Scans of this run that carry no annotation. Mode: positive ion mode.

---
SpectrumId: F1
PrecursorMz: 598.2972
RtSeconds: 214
mz: [86.0944, 167.0722, 177.0912, 184.0731, 185.0769, 233.0716, 233.1201, 281.1759, 339.1174, 403.1617, 434.6931, 584.7020, 595.2428, 595.3110, 595.3934, 596.3125, 596.3799, 598.2977]
intensity: [6.8, 7.0, 4.7, 100.0, 10.8, 5.7, 4.1, 5.0, 4.9, 4.5, 4.6, 4.2, 9.7, 5.4, 6.5, 6.2, 4.2, 56.5]

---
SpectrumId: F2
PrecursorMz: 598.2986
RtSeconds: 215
mz: [124.9997, 167.0703, 181.0474, 184.0744, 185.0760, 207.0666, 216.0894, 234.0867, 291.1222, 297.2182, 359.1485, 375.1328, 481.2752, 595.2372, 595.3141, 596.2516, 596.3402, 598.2953]
intensity: [5.7, 13.9, 8.8, 100.0, 14.0, 7.0, 6.5, 6.4, 5.7, 7.3, 8.5, 6.9, 6.0, 19.6, 6.7, 6.0, 6.5, 50.7]

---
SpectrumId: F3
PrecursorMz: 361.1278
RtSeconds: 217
mz: [119.0423, 142.0244, 147.0437, 154.0658, 167.0725, 179.0700, 181.0567, 184.0945, 215.0709, 235.0941, 243.0638, 245.0807, 329.1029, 331.1259, 333.1338, 335.1609, 336.1079, 361.1322]
intensity: [8.8, 16.0, 10.3, 8.8, 9.4, 14.8, 9.9, 9.7, 8.8, 8.3, 9.0, 8.3, 100.0, 15.3, 17.3, 8.5, 14.4, 71.7]

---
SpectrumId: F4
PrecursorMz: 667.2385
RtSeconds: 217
mz: [184.0793, 191.0716, 251.1606, 285.0291, 313.1541, 335.1691, 337.2256, 351.2163, 352.2218, 367.1934, 440.1469, 451.6550, 481.1850, 495.2199, 570.3271, 664.3654, 665.3439, 667.2294]
intensity: [9.3, 6.7, 6.3, 8.2, 6.9, 7.8, 7.1, 25.0, 11.9, 7.1, 20.5, 8.2, 6.3, 7.6, 6.5, 8.4, 8.2, 100.0]

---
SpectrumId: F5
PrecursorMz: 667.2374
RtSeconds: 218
mz: [131.0520, 159.0212, 167.0710, 184.0749, 193.1047, 214.0708, 219.0640, 311.2200, 351.2135, 352.2173, 359.1796, 361.2049, 430.1734, 440.1453, 441.1500, 510.2534, 665.3611, 667.2352]
intensity: [4.3, 4.3, 9.4, 4.6, 4.7, 4.4, 6.3, 4.3, 26.8, 4.9, 5.1, 5.1, 4.6, 16.6, 6.3, 4.7, 9.2, 100.0]

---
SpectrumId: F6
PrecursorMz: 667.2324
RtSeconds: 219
mz: [223.0922, 226.0297, 242.1180, 267.1517, 323.1826, 335.1790, 352.2184, 367.1169, 367.1876, 401.1625, 407.1263, 449.6572, 489.1805, 506.2360, 584.6749, 639.1214, 665.3592, 667.2383]
intensity: [11.4, 8.2, 8.7, 8.2, 8.7, 14.9, 13.4, 9.7, 9.4, 8.7, 8.4, 8.2, 11.2, 12.2, 8.2, 8.4, 7.9, 100.0]

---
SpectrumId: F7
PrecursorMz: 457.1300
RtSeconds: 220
mz: [197.0943, 241.0755, 313.1472, 328.0410, 339.0739, 341.1222, 347.1624, 360.1150, 375.1505, 401.2466, 409.1220, 413.1085, 416.2677, 421.2641, 423.2273, 455.1984, 455.2521, 457.1288]
intensity: [5.5, 5.7, 5.1, 5.4, 4.6, 5.1, 5.0, 4.7, 6.7, 4.7, 4.6, 7.9, 5.3, 6.7, 5.4, 6.4, 8.4, 100.0]

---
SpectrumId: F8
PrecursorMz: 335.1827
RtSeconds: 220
mz: [99.0424, 131.0843, 146.0972, 151.0771, 173.0143, 175.0614, 191.1078, 200.0897, 216.1120, 233.0895, 234.0883, 237.0864, 251.1278, 263.1746, 271.1759, 333.1556, 333.2031, 335.1861]
intensity: [3.9, 4.5, 3.6, 3.5, 3.2, 3.5, 4.2, 3.4, 3.4, 3.2, 3.2, 3.2, 3.2, 3.2, 4.7, 4.6, 13.5, 100.0]

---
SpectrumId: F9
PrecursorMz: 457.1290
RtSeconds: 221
mz: [122.1105, 151.0413, 187.0661, 235.1006, 244.1320, 248.0846, 263.0939, 301.1359, 307.1100, 341.2411, 345.1442, 351.1494, 387.7202, 420.8595, 438.2473, 455.2244, 455.3112, 457.1305]
intensity: [4.3, 6.3, 4.1, 6.9, 4.3, 5.1, 8.0, 4.6, 4.8, 4.1, 6.1, 4.6, 4.9, 4.5, 4.3, 10.8, 6.0, 100.0]

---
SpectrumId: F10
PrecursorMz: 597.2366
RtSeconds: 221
mz: [137.0551, 167.0696, 179.0678, 181.0518, 184.0770, 191.0693, 209.0813, 217.0926, 227.1242, 245.1370, 263.0890, 283.0974, 385.1272, 415.2355, 417.1546, 418.1591, 595.2338, 595.3369]
intensity: [13.1, 32.8, 14.4, 50.1, 19.5, 90.7, 19.0, 13.7, 12.5, 52.5, 60.0, 12.7, 33.2, 27.9, 100.0, 24.5, 13.1, 25.2]

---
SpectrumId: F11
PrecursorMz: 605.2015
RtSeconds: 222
mz: [137.0573, 161.0601, 179.0578, 250.0770, 265.1032, 278.0793, 335.1860, 351.1506, 379.1877, 380.1260, 387.1449, 410.1397, 436.1899, 492.2582, 567.3475, 602.2943, 602.3517, 605.1997]
intensity: [15.8, 10.0, 11.2, 8.5, 9.7, 8.5, 18.7, 9.5, 9.0, 8.5, 17.8, 16.5, 11.2, 8.5, 11.4, 23.4, 8.5, 100.0]

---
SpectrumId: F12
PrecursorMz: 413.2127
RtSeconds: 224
mz: [123.0393, 143.0826, 151.1107, 163.0434, 165.0555, 169.0844, 171.1013, 175.1128, 183.1131, 191.0734, 234.0999, 349.1280, 377.1237, 395.1942, 411.2029, 411.2661, 411.6667, 413.2133]
intensity: [18.1, 9.1, 9.5, 8.4, 11.0, 8.0, 11.4, 8.2, 7.8, 10.3, 7.8, 7.4, 7.6, 8.9, 12.2, 16.9, 13.3, 100.0]

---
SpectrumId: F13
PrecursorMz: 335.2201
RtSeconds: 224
mz: [94.0628, 167.0711, 182.0831, 195.1398, 205.0456, 226.0873, 240.8005, 258.0651, 277.1795, 291.1168, 301.1903, 303.6959, 311.6822, 324.1767, 324.7219, 333.1650, 333.2003, 335.2166]
intensity: [7.8, 9.1, 15.0, 8.1, 14.4, 9.7, 8.8, 12.5, 26.9, 8.4, 8.1, 9.7, 13.4, 8.1, 13.4, 12.8, 17.5, 100.0]

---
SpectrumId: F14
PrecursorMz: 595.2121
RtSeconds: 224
mz: [151.0701, 161.0572, 167.0694, 173.1228, 181.0516, 184.0707, 193.0805, 209.0819, 233.0762, 261.1474, 267.1588, 365.1931, 380.1910, 433.1768, 592.3222, 593.2667, 593.3265, 595.2184]
intensity: [15.3, 13.2, 35.0, 12.6, 16.6, 13.2, 14.1, 20.6, 19.9, 15.3, 18.4, 15.0, 12.9, 19.0, 19.6, 18.1, 56.4, 100.0]

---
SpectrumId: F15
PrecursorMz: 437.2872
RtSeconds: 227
mz: [129.1020, 165.0690, 191.0858, 199.1141, 221.0805, 222.0155, 231.1361, 250.1115, 266.1333, 323.1727, 348.0826, 377.2369, 410.1530, 417.2650, 419.2827, 435.2394, 435.2720, 437.2864]
intensity: [3.3, 2.9, 3.1, 3.3, 4.5, 2.6, 4.3, 3.0, 2.7, 2.6, 3.7, 4.1, 2.8, 3.5, 6.7, 28.2, 26.5, 100.0]

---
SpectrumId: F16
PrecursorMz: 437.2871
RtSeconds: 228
mz: [145.0514, 147.0815, 158.0867, 203.0983, 223.0916, 238.9161, 368.2017, 393.1253, 404.1836, 417.1796, 417.2509, 419.2338, 419.2714, 435.1259, 435.2064, 435.2377, 435.2731, 437.2869]
intensity: [1.6, 1.5, 1.4, 1.6, 1.4, 1.8, 1.5, 1.8, 1.4, 1.8, 1.6, 2.0, 3.0, 1.4, 9.2, 18.1, 25.1, 100.0]

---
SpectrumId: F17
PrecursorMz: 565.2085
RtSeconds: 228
mz: [119.0488, 153.0543, 167.0688, 181.0490, 191.0698, 205.0564, 245.0815, 246.0687, 287.1241, 323.0927, 337.0811, 337.1038, 355.1202, 369.1416, 385.1291, 559.2770, 563.3141, 565.2005]
intensity: [20.7, 18.3, 38.0, 22.0, 44.0, 16.3, 16.3, 17.7, 25.0, 59.0, 13.7, 14.3, 29.7, 14.3, 51.0, 16.7, 34.3, 100.0]

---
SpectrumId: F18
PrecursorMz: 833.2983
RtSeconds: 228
mz: [153.0917, 175.0363, 239.1297, 293.9850, 357.1320, 359.1458, 377.1574, 389.2958, 398.1216, 408.1221, 417.1083, 437.2868, 439.1319, 459.2058, 507.2648, 669.7673, 831.2977, 833.3021]
intensity: [6.0, 22.0, 5.8, 5.7, 5.7, 6.1, 5.7, 5.1, 7.7, 7.6, 6.1, 8.9, 5.8, 5.5, 5.4, 6.4, 12.4, 100.0]

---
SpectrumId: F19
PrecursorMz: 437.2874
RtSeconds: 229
mz: [111.0785, 209.0794, 209.1202, 225.0932, 267.1474, 328.0716, 355.0601, 359.2215, 373.1632, 377.2361, 386.1089, 417.2506, 419.2437, 419.2863, 421.2253, 435.1009, 435.2704, 437.2854]
intensity: [2.1, 2.2, 1.9, 3.0, 3.7, 3.5, 2.4, 2.1, 2.5, 2.0, 2.0, 3.7, 2.4, 4.4, 2.4, 3.1, 62.6, 100.0]

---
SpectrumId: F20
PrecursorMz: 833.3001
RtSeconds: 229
mz: [167.0729, 179.0688, 181.0497, 205.0443, 207.0684, 234.0773, 295.0756, 359.1143, 385.1303, 387.1421, 397.1264, 417.1487, 427.2757, 429.1537, 449.2411, 707.1465, 831.2881, 833.2953]
intensity: [33.0, 14.4, 21.3, 15.8, 14.4, 14.4, 12.0, 13.7, 20.6, 14.4, 17.2, 16.8, 17.9, 25.1, 19.2, 18.9, 72.9, 100.0]

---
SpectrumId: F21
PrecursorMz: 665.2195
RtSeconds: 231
mz: [135.1195, 139.1173, 167.0729, 217.0514, 265.1130, 303.1267, 307.1541, 351.2130, 381.1087, 440.1497, 441.1447, 442.1642, 510.2594, 524.3075, 647.2997, 662.3356, 663.3550, 665.2134]
intensity: [12.8, 11.1, 25.7, 12.8, 9.9, 10.8, 9.6, 15.2, 9.6, 39.1, 25.7, 9.9, 9.6, 10.2, 11.1, 10.2, 13.7, 100.0]

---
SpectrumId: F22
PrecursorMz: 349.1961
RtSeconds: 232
mz: [135.1142, 141.1692, 189.1369, 195.1035, 213.0983, 215.0799, 221.1184, 229.0991, 247.9276, 251.1244, 257.0984, 319.1093, 326.9986, 331.1891, 331.9550, 333.2075, 347.1774, 349.1987]
intensity: [1.8, 1.6, 1.7, 1.8, 1.9, 1.8, 2.0, 1.8, 2.8, 2.4, 1.8, 1.6, 1.5, 2.6, 2.0, 5.6, 3.7, 100.0]

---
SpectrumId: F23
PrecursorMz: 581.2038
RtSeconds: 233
mz: [151.0392, 152.0410, 153.0521, 167.0681, 191.0676, 295.0957, 323.0942, 324.0922, 353.1003, 355.1201, 356.1236, 357.1248, 367.1188, 385.1273, 578.3269, 579.2872, 579.3405, 581.2048]
intensity: [28.6, 20.1, 36.4, 15.3, 32.7, 15.1, 73.9, 27.6, 21.1, 100.0, 35.4, 24.1, 38.9, 75.6, 19.8, 26.4, 48.0, 28.4]

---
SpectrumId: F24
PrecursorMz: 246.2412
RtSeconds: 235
mz: [113.9632, 117.0507, 123.1160, 125.0581, 130.0859, 141.0934, 153.0910, 164.0729, 175.0350, 179.0635, 184.0948, 187.0990, 195.0291, 199.1470, 202.0882, 228.8975, 238.1222, 246.2421]
intensity: [4.0, 6.2, 4.5, 5.7, 5.2, 6.0, 7.6, 6.2, 7.4, 5.0, 4.5, 6.0, 6.2, 5.7, 6.2, 4.3, 4.5, 100.0]

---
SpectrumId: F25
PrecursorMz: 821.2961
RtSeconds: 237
mz: [137.0578, 167.0718, 181.0487, 191.0672, 203.0723, 208.0824, 247.0934, 355.1183, 373.1255, 387.1453, 417.1455, 419.2247, 441.2083, 457.1844, 564.1847, 641.2201, 642.2271, 819.2715]
intensity: [17.1, 25.8, 35.1, 15.3, 14.1, 13.8, 14.7, 11.1, 26.4, 18.9, 16.5, 11.4, 11.1, 13.5, 12.9, 100.0, 42.0, 19.8]

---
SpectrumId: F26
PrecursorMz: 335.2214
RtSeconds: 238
mz: [93.0698, 129.0961, 158.0564, 167.0725, 170.1107, 177.0170, 184.0704, 204.0980, 219.0823, 223.1335, 261.0329, 298.2340, 311.7930, 318.1990, 318.9038, 320.1839, 333.1925, 335.2196]
intensity: [7.1, 7.7, 8.5, 9.9, 7.7, 7.4, 8.8, 10.8, 8.0, 9.1, 7.1, 7.7, 9.4, 9.7, 10.2, 8.0, 16.8, 100.0]

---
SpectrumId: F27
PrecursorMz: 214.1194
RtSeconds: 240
mz: [81.0688, 91.0543, 97.0625, 97.0994, 110.1053, 113.0688, 127.0239, 131.0418, 149.1302, 149.9407, 153.0845, 162.9886, 174.9914, 183.0730, 185.1043, 195.1388, 201.0252, 214.1224]
intensity: [21.4, 9.8, 7.0, 10.3, 9.2, 13.0, 7.0, 8.1, 16.5, 8.4, 7.0, 6.8, 6.8, 7.9, 6.5, 23.6, 7.0, 100.0]

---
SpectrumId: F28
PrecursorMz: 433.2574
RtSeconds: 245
mz: [125.0928, 167.0658, 177.0482, 212.1056, 225.1140, 249.1060, 261.1503, 273.1306, 273.2697, 291.1863, 294.1816, 335.1520, 341.2303, 371.1059, 375.2099, 431.1990, 431.2445, 433.2561]
intensity: [8.2, 7.3, 9.1, 9.6, 8.9, 12.0, 7.3, 10.2, 7.6, 8.7, 8.0, 7.6, 10.9, 7.1, 13.6, 8.2, 20.9, 100.0]

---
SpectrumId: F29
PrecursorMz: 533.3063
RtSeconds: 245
mz: [143.0833, 173.0582, 230.1146, 262.1355, 301.0977, 305.1300, 319.6763, 359.2185, 371.1459, 375.1102, 375.1688, 401.2407, 421.2657, 518.2204, 525.2279, 531.2596, 531.2915, 531.3354]
intensity: [36.3, 37.4, 36.3, 62.6, 46.2, 47.3, 33.0, 38.5, 35.2, 36.3, 56.1, 35.2, 59.3, 34.1, 35.2, 100.0, 74.8, 50.5]

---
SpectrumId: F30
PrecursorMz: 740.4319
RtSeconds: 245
mz: [101.0667, 181.0647, 184.0726, 185.0730, 247.0271, 259.1037, 311.1384, 326.0690, 369.1201, 499.3274, 519.3408, 622.3423, 623.3382, 692.2351, 723.4290, 737.2762, 737.4069, 740.4362]
intensity: [10.2, 9.0, 100.0, 9.0, 7.6, 7.9, 8.3, 9.7, 9.0, 7.9, 8.1, 12.3, 10.0, 7.6, 8.3, 9.3, 8.3, 55.6]

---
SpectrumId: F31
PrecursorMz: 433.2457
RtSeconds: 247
mz: [83.0826, 97.1020, 125.0950, 171.1015, 181.0485, 189.1101, 200.0927, 227.1273, 228.1379, 245.1390, 246.1392, 378.1970, 397.2212, 398.2171, 415.2293, 416.2430, 431.1792, 431.2387]
intensity: [5.3, 9.7, 15.4, 17.6, 8.1, 5.6, 4.0, 76.2, 4.6, 100.0, 18.4, 4.2, 18.3, 4.2, 47.3, 8.2, 4.1, 12.3]

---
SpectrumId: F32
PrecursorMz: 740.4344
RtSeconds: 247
mz: [101.0570, 179.0739, 184.0725, 196.0685, 258.1075, 383.1723, 391.1841, 409.2765, 455.2330, 464.1759, 471.1855, 472.1978, 479.1345, 491.3168, 528.2149, 737.3738, 737.4489, 740.4326]
intensity: [9.3, 10.3, 100.0, 11.6, 9.0, 9.3, 10.8, 14.8, 19.6, 9.3, 16.1, 11.1, 12.2, 9.5, 11.6, 9.5, 15.9, 39.4]

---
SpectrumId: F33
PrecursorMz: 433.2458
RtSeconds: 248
mz: [126.0997, 135.0820, 154.9986, 169.1250, 171.0994, 181.0493, 189.1174, 209.0278, 227.1298, 245.1386, 321.1510, 337.2371, 397.2218, 398.2171, 415.2336, 416.2318, 431.2025, 431.2695]
intensity: [5.7, 4.6, 3.9, 3.5, 5.3, 3.5, 8.8, 3.8, 28.9, 100.0, 3.6, 3.6, 26.6, 6.0, 55.8, 7.6, 3.6, 10.2]

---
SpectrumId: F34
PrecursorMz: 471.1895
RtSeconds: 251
mz: [116.0761, 127.1086, 147.1158, 177.1119, 181.1217, 183.1009, 183.1349, 207.1374, 213.1028, 227.0556, 227.1179, 245.0667, 301.0962, 319.1145, 335.1710, 469.2414, 469.2689, 471.1952]
intensity: [7.0, 10.0, 10.7, 8.0, 10.2, 8.4, 7.8, 9.0, 7.4, 10.5, 7.4, 10.7, 18.0, 8.8, 7.8, 11.3, 20.3, 100.0]

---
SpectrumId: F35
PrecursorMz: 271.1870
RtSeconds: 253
mz: [93.0630, 123.0810, 168.1018, 182.2106, 184.0471, 187.1470, 205.1199, 213.0247, 219.0403, 226.0778, 234.0290, 234.1099, 235.2366, 237.1792, 240.0406, 243.0674, 254.2427, 271.1896]
intensity: [5.4, 8.0, 6.5, 6.2, 7.7, 8.8, 7.1, 8.0, 9.1, 9.9, 6.0, 9.1, 6.5, 7.1, 6.5, 6.2, 7.7, 100.0]

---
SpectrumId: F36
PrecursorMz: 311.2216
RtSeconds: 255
mz: [97.0465, 97.0678, 107.0502, 156.1151, 171.0109, 178.1235, 193.1268, 247.1344, 257.1912, 263.1178, 263.1980, 275.1972, 291.1844, 293.2157, 294.2141, 309.1689, 309.2013, 311.2216]
intensity: [10.4, 10.4, 10.4, 14.4, 10.7, 10.4, 17.4, 12.7, 11.0, 14.1, 12.0, 18.4, 17.4, 23.7, 22.4, 21.4, 29.4, 100.0]

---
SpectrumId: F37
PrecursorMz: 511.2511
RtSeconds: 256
mz: [81.0683, 109.1031, 143.1081, 184.1019, 204.1350, 211.1615, 220.1688, 234.1014, 247.1690, 325.1628, 390.1765, 416.2811, 454.2536, 475.1720, 508.2301, 508.2962, 509.2771, 511.2525]
intensity: [6.5, 6.1, 7.0, 6.8, 6.1, 7.4, 7.8, 7.0, 6.3, 7.0, 6.5, 6.1, 6.8, 6.1, 7.6, 11.3, 23.6, 100.0]

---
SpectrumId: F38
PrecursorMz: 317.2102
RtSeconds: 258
mz: [93.0671, 97.0995, 109.1010, 123.1179, 149.0654, 175.1453, 194.0868, 196.1414, 215.1429, 244.2217, 245.1704, 253.1934, 255.2025, 299.1918, 299.2397, 315.1526, 315.1938, 317.2107]
intensity: [11.4, 10.4, 10.4, 17.4, 11.2, 9.9, 9.7, 10.4, 9.2, 11.9, 9.2, 9.9, 9.9, 12.4, 9.7, 13.7, 13.9, 100.0]

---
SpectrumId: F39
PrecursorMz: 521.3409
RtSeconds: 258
mz: [139.0766, 167.0688, 179.1290, 205.1356, 223.9026, 319.1195, 423.1669, 426.1380, 459.2538, 491.2476, 493.2615, 501.2915, 501.3838, 518.2620, 518.3122, 519.2971, 519.3275, 521.3430]
intensity: [8.2, 7.1, 6.5, 7.5, 6.4, 6.7, 6.2, 6.9, 6.7, 6.5, 7.5, 7.3, 6.7, 8.9, 10.4, 38.4, 64.9, 100.0]

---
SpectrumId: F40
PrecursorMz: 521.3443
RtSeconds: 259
mz: [195.0688, 221.0827, 227.1582, 316.0375, 317.0901, 341.1314, 408.2391, 413.2143, 467.3209, 476.5333, 485.2767, 501.3040, 503.3710, 518.2548, 518.3246, 519.3033, 519.3264, 521.3424]
intensity: [6.6, 7.4, 7.8, 7.9, 6.6, 7.8, 6.8, 6.6, 8.7, 6.6, 7.6, 8.9, 9.1, 8.3, 11.6, 54.6, 63.8, 100.0]

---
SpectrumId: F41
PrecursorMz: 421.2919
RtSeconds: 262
mz: [85.0671, 125.0973, 135.0839, 141.0897, 149.1439, 181.0883, 197.1190, 235.0421, 301.0922, 336.6729, 365.1385, 403.2449, 403.2876, 406.3236, 419.1664, 419.2451, 419.2767, 421.2941]
intensity: [3.3, 3.3, 3.3, 3.1, 3.1, 3.8, 3.3, 3.0, 3.5, 3.2, 4.7, 3.7, 4.6, 3.6, 5.3, 37.9, 30.2, 100.0]

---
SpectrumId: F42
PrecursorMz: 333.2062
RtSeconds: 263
mz: [147.1124, 151.0720, 151.0987, 153.0702, 158.1078, 163.0541, 171.1204, 185.0435, 197.0485, 215.1421, 269.1516, 269.1862, 269.9982, 275.1607, 315.1574, 331.1518, 331.1831, 333.2034]
intensity: [7.9, 8.9, 11.7, 8.2, 10.8, 9.5, 11.4, 8.9, 8.5, 9.5, 12.0, 10.1, 8.2, 7.9, 13.0, 17.7, 16.5, 100.0]

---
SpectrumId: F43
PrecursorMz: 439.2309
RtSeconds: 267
mz: [109.0625, 125.0774, 131.0757, 153.0226, 183.1318, 194.0324, 209.1175, 217.1496, 246.1474, 251.0551, 294.1157, 312.1225, 401.1907, 425.2610, 436.2704, 437.2536, 437.2874, 439.2327]
intensity: [7.3, 7.9, 5.8, 7.6, 9.9, 5.3, 8.3, 7.4, 6.2, 5.6, 8.2, 11.4, 6.4, 6.7, 16.7, 27.6, 20.5, 100.0]

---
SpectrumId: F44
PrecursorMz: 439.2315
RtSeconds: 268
mz: [135.1096, 139.1142, 163.1069, 193.1266, 195.0827, 207.0979, 246.1443, 264.1617, 294.1223, 312.1219, 328.1650, 354.6732, 399.2020, 425.1259, 436.2850, 437.2040, 437.2593, 439.2309]
intensity: [6.9, 8.9, 8.7, 7.2, 9.8, 7.4, 10.5, 7.4, 15.2, 12.5, 7.4, 7.4, 7.2, 7.6, 21.0, 13.2, 21.5, 100.0]

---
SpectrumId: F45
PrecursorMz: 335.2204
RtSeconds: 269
mz: [95.0844, 127.0742, 183.1012, 193.1485, 237.1117, 243.2020, 258.1641, 264.1499, 269.1994, 279.1614, 281.1640, 284.0500, 299.2173, 317.2158, 318.1058, 326.1826, 333.1983, 335.2186]
intensity: [1.8, 2.0, 1.9, 2.2, 2.8, 3.1, 2.0, 2.0, 1.8, 2.1, 1.9, 2.0, 1.9, 3.3, 1.9, 3.9, 10.8, 100.0]

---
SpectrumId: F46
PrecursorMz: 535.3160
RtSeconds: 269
mz: [109.0671, 165.0834, 265.1364, 290.1584, 305.1692, 335.1808, 341.1724, 359.2038, 376.7301, 393.2186, 419.2433, 421.1967, 435.2594, 461.2738, 475.2567, 493.2816, 533.3127, 535.3228]
intensity: [10.3, 9.5, 11.3, 11.3, 12.1, 15.5, 9.3, 16.5, 12.1, 15.5, 10.3, 9.8, 12.9, 9.8, 13.7, 8.8, 100.0, 95.6]

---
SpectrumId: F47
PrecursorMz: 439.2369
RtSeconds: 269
mz: [143.1105, 145.1030, 156.0092, 190.1172, 215.1204, 221.1125, 235.1135, 246.1462, 294.1081, 303.1569, 401.2360, 419.1999, 423.1260, 436.2754, 437.2052, 437.2513, 437.2968, 439.2314]
intensity: [5.3, 5.6, 7.3, 5.5, 5.5, 5.3, 5.5, 5.8, 5.9, 5.9, 5.3, 9.4, 6.9, 8.6, 6.9, 10.5, 12.1, 100.0]

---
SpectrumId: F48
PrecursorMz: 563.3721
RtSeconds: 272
mz: [206.0864, 227.1649, 231.1671, 311.1418, 349.2050, 360.1546, 387.2065, 401.2752, 445.2597, 447.2584, 498.1805, 525.2603, 543.2947, 545.3526, 547.3268, 560.3304, 561.2958, 561.3400]
intensity: [16.2, 12.4, 12.7, 13.3, 12.7, 16.2, 14.0, 12.1, 14.9, 16.8, 14.6, 22.9, 17.5, 12.1, 12.1, 17.5, 22.9, 100.0]

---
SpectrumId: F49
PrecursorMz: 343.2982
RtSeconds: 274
mz: [99.0786, 109.0617, 123.0746, 133.1034, 155.0300, 163.1163, 180.1758, 197.0952, 224.2006, 226.2145, 237.0814, 240.2316, 241.2371, 255.0802, 299.3032, 325.2885, 341.2251, 341.2672]
intensity: [8.9, 8.9, 8.4, 7.5, 8.9, 7.2, 7.2, 13.0, 7.2, 11.2, 10.1, 100.0, 37.2, 7.5, 13.0, 8.6, 8.1, 9.5]

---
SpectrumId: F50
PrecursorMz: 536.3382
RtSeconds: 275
mz: [184.0733, 217.1621, 226.1031, 240.0601, 249.1444, 267.1490, 309.1713, 335.1831, 345.1508, 391.2271, 406.1709, 418.3005, 419.2498, 487.2973, 518.3214, 533.3058, 534.3162, 536.3317]
intensity: [95.7, 21.0, 18.8, 25.3, 23.1, 24.7, 29.6, 18.8, 23.1, 25.8, 18.8, 21.0, 30.1, 21.5, 67.2, 100.0, 65.0, 84.4]

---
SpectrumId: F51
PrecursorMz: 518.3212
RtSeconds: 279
mz: [175.1114, 184.0776, 193.1175, 208.1016, 227.1271, 227.1966, 235.2230, 321.1803, 333.1662, 351.2075, 361.1769, 375.1486, 443.2748, 485.3502, 515.3044, 515.3387, 516.3571, 518.3176]
intensity: [35.0, 33.3, 29.1, 29.1, 35.9, 29.9, 33.3, 28.2, 29.9, 28.2, 39.3, 29.1, 40.2, 29.1, 61.5, 38.5, 30.8, 100.0]

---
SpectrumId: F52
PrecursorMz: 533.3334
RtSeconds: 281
mz: [104.0989, 124.9967, 173.1362, 184.0718, 191.1071, 251.1241, 258.1111, 294.1196, 346.2329, 357.2227, 373.2287, 405.2236, 515.3290, 516.3220, 518.3204, 519.3242, 531.2640, 531.2919]
intensity: [12.2, 10.0, 14.6, 100.0, 13.1, 14.2, 12.4, 10.0, 10.0, 10.4, 12.6, 10.2, 36.6, 9.8, 84.3, 15.1, 32.6, 36.6]

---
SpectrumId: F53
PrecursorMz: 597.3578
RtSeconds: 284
mz: [195.1003, 201.1310, 245.1586, 336.2275, 351.1831, 353.1565, 409.1658, 489.9448, 521.3602, 546.3367, 562.3672, 567.8244, 576.3130, 594.3272, 594.3699, 595.2684, 595.3409, 597.3583]
intensity: [8.7, 6.7, 6.5, 8.3, 7.1, 6.3, 7.1, 6.3, 6.1, 6.5, 7.5, 7.3, 12.2, 6.5, 9.6, 9.1, 45.1, 100.0]

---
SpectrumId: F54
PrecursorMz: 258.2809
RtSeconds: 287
mz: [81.0627, 90.0913, 97.0625, 99.0789, 105.0713, 111.1181, 113.0946, 134.0504, 141.1078, 153.0850, 153.9841, 175.0634, 177.0378, 194.0773, 207.1719, 247.0708, 247.1040, 258.2783]
intensity: [8.6, 15.1, 7.4, 8.3, 7.4, 9.3, 11.1, 8.3, 17.0, 7.4, 7.4, 10.2, 9.6, 7.1, 7.7, 9.9, 7.7, 100.0]

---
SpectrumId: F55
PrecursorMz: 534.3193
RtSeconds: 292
mz: [104.1082, 181.0524, 184.0708, 189.0900, 208.1099, 223.1106, 293.2014, 307.1581, 333.1994, 333.2310, 345.2100, 380.1917, 518.3250, 519.3494, 531.2969, 531.3549, 532.2997, 534.3145]
intensity: [22.3, 8.1, 48.8, 8.9, 9.3, 13.2, 9.3, 8.5, 7.2, 7.2, 11.6, 8.9, 17.4, 7.2, 24.8, 26.2, 16.5, 100.0]

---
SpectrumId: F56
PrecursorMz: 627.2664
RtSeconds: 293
mz: [177.0553, 177.0824, 198.1049, 201.0338, 227.0637, 227.1294, 245.0690, 288.9509, 439.1707, 453.1751, 453.2526, 476.9996, 542.0076, 623.0394, 624.0338, 625.0356, 625.3612, 627.2676]
intensity: [7.6, 10.4, 8.0, 7.1, 8.8, 18.0, 9.8, 9.2, 21.2, 10.8, 7.3, 8.8, 7.3, 16.7, 100.0, 16.1, 29.4, 45.7]

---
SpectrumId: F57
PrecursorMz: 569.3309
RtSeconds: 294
mz: [180.0900, 195.0324, 201.0176, 211.0883, 227.1300, 229.1456, 245.1374, 246.1443, 293.2084, 321.2227, 359.2398, 381.2167, 409.2275, 535.3284, 555.3364, 567.2597, 567.3517, 569.3260]
intensity: [6.7, 8.3, 6.7, 8.1, 13.7, 7.6, 9.6, 9.7, 7.4, 7.6, 7.0, 6.9, 9.6, 7.4, 10.7, 11.0, 24.7, 100.0]

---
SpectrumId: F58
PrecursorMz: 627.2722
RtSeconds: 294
mz: [163.0757, 213.0469, 349.2052, 395.9699, 401.1443, 439.1606, 453.1814, 457.9918, 477.9837, 606.3393, 609.3039, 623.0306, 624.0350, 624.3094, 625.0328, 625.3161, 625.3615, 627.2681]
intensity: [9.7, 9.5, 17.7, 11.0, 11.0, 21.8, 9.7, 11.5, 10.5, 10.5, 13.0, 15.5, 100.0, 19.0, 16.5, 33.5, 34.0, 38.5]

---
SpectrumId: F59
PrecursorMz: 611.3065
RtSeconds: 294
mz: [135.1174, 205.1249, 227.1362, 266.1000, 359.2065, 367.1252, 397.1797, 403.2533, 423.2035, 424.2163, 437.2126, 461.1487, 491.6546, 608.3391, 609.2437, 609.3386, 609.3870, 611.3069]
intensity: [5.9, 4.3, 3.7, 4.0, 3.7, 3.9, 3.9, 3.9, 11.4, 3.8, 6.9, 3.8, 3.8, 6.4, 4.6, 10.1, 7.1, 100.0]

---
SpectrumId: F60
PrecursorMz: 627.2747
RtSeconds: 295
mz: [125.0951, 135.0784, 151.1123, 189.1190, 207.9586, 208.1339, 227.1293, 246.9168, 319.1775, 337.2554, 454.1885, 457.2019, 623.0336, 623.3050, 624.0355, 624.2990, 625.0250, 625.3145]
intensity: [7.9, 10.3, 8.6, 7.5, 8.7, 5.6, 9.7, 9.5, 5.6, 7.9, 5.6, 6.7, 8.4, 9.1, 100.0, 23.0, 11.9, 13.7]
